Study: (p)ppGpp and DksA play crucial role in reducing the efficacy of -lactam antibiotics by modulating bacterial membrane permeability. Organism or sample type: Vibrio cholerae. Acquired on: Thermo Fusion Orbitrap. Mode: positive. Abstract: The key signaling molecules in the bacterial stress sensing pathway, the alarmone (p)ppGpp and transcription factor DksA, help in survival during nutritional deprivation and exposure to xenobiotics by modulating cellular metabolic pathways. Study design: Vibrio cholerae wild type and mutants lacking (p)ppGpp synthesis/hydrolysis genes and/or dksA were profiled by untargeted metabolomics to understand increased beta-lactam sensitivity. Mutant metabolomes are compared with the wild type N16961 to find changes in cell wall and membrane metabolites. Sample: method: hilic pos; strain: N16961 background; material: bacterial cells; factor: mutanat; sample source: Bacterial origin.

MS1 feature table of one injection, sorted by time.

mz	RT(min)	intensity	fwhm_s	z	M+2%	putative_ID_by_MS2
317.115	19.63	1.0e5	9	1	-
297.058	19.66	4.9e5	9	1	18
116.053	19.66	1.3e5	11	-	-	C5H10NS+
391.284	19.69	1.3e5	14	1	-
371.316	19.69	1.2e5	14	1	-	C22H43O4+
680.480	19.93	2.0e5	21	1	14
532.440	19.96	2.6e5	20	1	6
553.369	19.99	1.7e5	23	1	11
155.974	20.05	7.5e5	9	1	3
197.001	20.05	7.3e5	9	1	19
173.985	20.05	1.7e5	9	-	-
584.933	20.05	8.4e4	7	1	-
242.284	20.28	1.4e6	9	1	2	Tetrabutylammonium, C16H36N [M]+
155.974	20.40	2.7e5	28	1	4
130.159	20.84	8.5e4	34	1	-
